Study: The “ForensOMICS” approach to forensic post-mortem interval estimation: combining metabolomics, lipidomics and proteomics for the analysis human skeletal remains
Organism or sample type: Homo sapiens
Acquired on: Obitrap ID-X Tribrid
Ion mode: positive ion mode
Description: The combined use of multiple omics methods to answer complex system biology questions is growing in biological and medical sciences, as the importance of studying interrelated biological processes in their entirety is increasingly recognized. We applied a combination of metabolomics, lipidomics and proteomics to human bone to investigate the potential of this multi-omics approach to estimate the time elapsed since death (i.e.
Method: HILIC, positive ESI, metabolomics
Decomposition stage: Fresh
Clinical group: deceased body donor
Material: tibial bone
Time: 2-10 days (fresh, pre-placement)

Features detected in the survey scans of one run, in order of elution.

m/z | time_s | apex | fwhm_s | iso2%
453.7836 | 689 | 7.9e4 | 4 | -
118.0857 | 690 | 2.5e5 | 7 | -
306.8917 | 692 | 4.0e4 | 20 | -
755.5281 | 693 | 5.8e4 | 19 | -
494.8100 | 694 | 2.7e5 | 4 | -
471.7941 | 694 | 1.6e5 | 4 | -
184.9848 | 694 | 1.3e5 | 5 | -
470.8101 | 694 | 7.7e4 | 4 | -
139.9873 | 694 | 7.6e4 | 5 | -
140.9951 | 694 | 5.3e4 | 14 | -
492.8148 | 694 | 5.2e4 | 5 | -
143.9584 | 694 | 5.2e4 | 14 | -
186.9802 | 694 | 4.9e4 | 5 | -
512.8203 | 694 | 4.7e4 | 4 | -
118.0857 | 697 | 3.0e5 | 9 | -
372.2585 | 697 | 8.4e4 | 6 | -
416.2844 | 697 | 4.6e4 | 12 | -
537.6742 | 697 | 4.3e4 | 7 | -
602.4403 | 697 | 4.0e4 | 8 | -
489.8048 | 698 | 6.8e4 | 3 | -
303.8825 | 702 | 1.6e5 | 13 | -
570.7103 | 702 | 5.5e4 | 3 | -
534.0503 | 702 | 4.0e4 | 5 | -
453.7841 | 703 | 5.7e4 | 4 | -
770.0454 | 706 | 8.5e4 | 18 | -
202.2270 | 706 | 7.3e4 | 7 | -
557.9128 | 715 | 5.1e4 | 12 | -
174.1343 | 716 | 1.0e5 | 5 | -
350.8915 | 718 | 5.8e4 | 49 | -
548.3913 | 718 | 4.3e4 | 9 | -
328.2317 | 719 | 6.1e4 | 67 | -
118.0857 | 723 | 2.6e5 | 3 | -
118.0857 | 738 | 3.0e5 | 5 | -
173.4609 | 738 | 5.4e4 | 3 | -
579.9260 | 739 | 5.5e4 | 6 | -
294.8773 | 741 | 6.9e4 | 21 | -
152.9465 | 741 | 6.3e4 | 82 | -
164.9199 | 743 | 1.2e5 | 28 | -
282.9040 | 743 | 5.7e4 | 44 | -
362.8648 | 743 | 5.3e4 | 22 | -
118.0858 | 746 | 2.8e5 | 9 | -
226.8901 | 750 | 6.0e4 | 21 | -
287.8599 | 752 | 5.2e4 | 24 | -
284.8688 | 752 | 5.1e4 | 7 | -
130.1585 | 757 | 2.5e5 | 6 | -
269.9250 | 757 | 5.1e4 | 15 | -
482.9633 | 757 | 4.6e4 | 6 | -
601.8503 | 757 | 4.6e4 | 9 | -
372.9258 | 757 | 4.2e4 | 8 | -
381.8733 | 757 | 1.5e5 | 7 | -
248.0207 | 757 | 9.2e4 | 4 | -
252.9761 | 757 | 8.2e4 | 7 | -
292.9409 | 757 | 8.0e4 | 15 | -
367.9703 | 757 | 6.1e4 | 6 | -
257.9315 | 757 | 5.9e4 | 11 | -
496.8664 | 757 | 5.1e4 | 5 | -
363.0146 | 757 | 4.8e4 | 5 | -
235.9496 | 757 | 4.7e4 | 7 | -
283.9055 | 757 | 4.7e4 | 9 | -
597.9564 | 757 | 4.7e4 | 5 | -
596.8950 | 757 | 4.5e4 | 6 | -
137.9826 | 757 | 4.3e4 | 8 | -
712.9501 | 757 | 4.2e4 | 5 | -
366.9088 | 758 | 1.5e5 | 8 | -
121.9657 | 758 | 9.7e4 | 151 | -
486.8572 | 758 | 8.8e4 | 10 | -
481.9019 | 758 | 6.9e4 | 7 | -
501.8218 | 758 | 5.9e4 | 7 | -
386.8286 | 758 | 5.9e4 | 11 | -
173.4598 | 758 | 4.3e4 | 3 | -
371.8641 | 759 | 1.0e5 | 15 | -
491.8126 | 760 | 5.3e4 | 10 | -
195.9580 | 761 | 5.6e4 | 25 | -
142.9380 | 763 | 1.8e5 | 21 | -
262.8868 | 763 | 1.6e5 | 22 | -
376.8195 | 763 | 7.0e4 | 15 | -
382.8365 | 763 | 6.7e4 | 15 | -
274.8804 | 763 | 4.3e4 | 22 | -
297.8963 | 764 | 7.1e4 | 23 | -
130.1585 | 765 | 2.3e5 | 5 | -
284.8687 | 765 | 4.1e4 | 15 | -
118.0857 | 769 | 2.6e5 | 9 | -
130.1585 | 769 | 2.3e5 | 10 | -
287.8598 | 770 | 4.1e4 | 15 | -
164.9199 | 770 | 9.6e4 | 15 | -
226.8901 | 771 | 5.7e4 | 15 | -
204.9082 | 772 | 4.7e4 | 15 | -
294.8772 | 772 | 4.5e4 | 11 | -
128.0187 | 775 | 2.2e5 | 4 | -
128.0188 | 778 | 2.8e5 | 11 | -
202.9964 | 778 | 1.1e5 | 12 | 16
239.9657 | 778 | 5.3e4 | 12 | -
272.9414 | 778 | 4.9e4 | 14 | -
470.8101 | 778 | 4.4e4 | 6 | -
110.0082 | 780 | 2.6e5 | 7 | 13
130.1585 | 780 | 2.3e5 | 17 | -
152.0354 | 780 | 5.2e4 | 10 | -
130.0163 | 781 | 4.3e4 | 14 | -
118.0857 | 781 | 2.1e5 | 5 | -
471.7942 | 783 | 2.1e5 | 3 | -
